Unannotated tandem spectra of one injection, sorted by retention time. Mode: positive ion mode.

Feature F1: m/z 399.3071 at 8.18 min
Intense (50-100%): [399.3079]
Faint (0-15%): [209.0813; 311.2926; 343.2325]

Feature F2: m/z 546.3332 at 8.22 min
Intense (50-100%): [375.1721]
Moderate (15-50%): [319.1087; 376.1774; 431.2323; 509.2746]
Faint (0-15%): [80.9486; 320.1223; 432.2332; 487.3048; 488.3037]

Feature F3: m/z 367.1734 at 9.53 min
Intense (50-100%): [123.0428; 179.0656; 209.0796; 237.1120; 367.1703]
Moderate (15-50%): [165.0526; 193.0852; 221.0790; 365.1424; 365.1827]

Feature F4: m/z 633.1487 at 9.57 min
Intense (50-100%): [633.1476]
Faint (0-15%): [223.0636; 224.0653; 225.0531; 268.9914; 281.0520; 287.0071; 288.0106; 299.0616; 300.0602; 301.0618; 341.0200; 355.0681; 356.0750; 357.0681; 358.0662; 361.0293; 373.1010]

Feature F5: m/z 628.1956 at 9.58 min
Intense (50-100%): [223.0646; 355.0699]
Moderate (15-50%): [225.0453; 266.9991; 281.0504; 285.0117; 299.0609; 356.0712; 357.0717; 359.0297; 371.0993]
Faint (0-15%): [73.0469; 207.0333; 297.0808; 300.0634; 341.0139; 429.0886; 625.0338]

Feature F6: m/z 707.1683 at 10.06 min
Intense (50-100%): [707.1683]
Faint (0-15%): [149.0452; 223.0648; 224.0644; 287.0094; 299.0718; 300.0649; 301.0625; 341.0164; 343.0098; 355.0701; 356.0698; 357.0688; 358.0689; 361.0240; 371.1035; 373.0973; 431.0897]

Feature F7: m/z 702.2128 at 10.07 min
Intense (50-100%): [355.0712]
Moderate (15-50%): [223.0644; 225.0439; 281.0515; 285.0075; 299.0624; 300.0639; 341.0201; 356.0699; 357.0693; 359.0277; 371.1029; 429.0886]
Faint (0-15%): [224.0676; 266.9988; 360.0274; 361.0263; 373.0935]

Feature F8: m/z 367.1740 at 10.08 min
Intense (50-100%): [80.9479; 123.0414; 177.0870; 184.8881; 237.1075]
Moderate (15-50%): [209.0810]

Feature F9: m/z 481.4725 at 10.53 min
Intense (50-100%): [226.2163; 282.2779]
Moderate (15-50%): [225.2331; 283.2803; 299.3055]
Faint (0-15%): [123.0422; 177.0859; 198.1880; 223.0935; 227.2215; 235.1303; 237.1102; 243.2446; 251.1233; 281.2950; 310.3145; 349.1580; 404.7881]

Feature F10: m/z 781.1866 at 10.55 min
Intense (50-100%): [781.1868]
Faint (0-15%): [123.0410; 223.0665; 225.0590; 283.0535; 299.0594; 300.0591; 301.0604; 355.0701; 356.0718; 357.0677; 358.0714; 359.0247; 360.0259; 361.0252; 373.0974; 431.0923; 432.0886]

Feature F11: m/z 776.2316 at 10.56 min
Intense (50-100%): [355.0699]
Moderate (15-50%): [285.0117; 299.0637; 356.0693; 357.0652; 359.0285; 371.0995; 429.0914]
Faint (0-15%): [149.0450; 223.0671; 225.0426; 281.0486; 282.0511; 300.0616; 341.0215; 361.0286; 430.0903; 431.0915]

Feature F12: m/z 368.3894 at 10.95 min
Intense (50-100%): [368.3891]
Faint (0-15%): [179.0682; 195.0985; 209.0788; 235.1291; 237.1115; 285.0016; 366.2029]

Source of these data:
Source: Homo sapiens
Mass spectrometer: maXis
Preparation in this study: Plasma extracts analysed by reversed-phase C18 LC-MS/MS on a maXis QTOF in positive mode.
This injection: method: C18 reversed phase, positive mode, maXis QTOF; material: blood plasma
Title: ONR - Human-Plasma - QTOF
Repository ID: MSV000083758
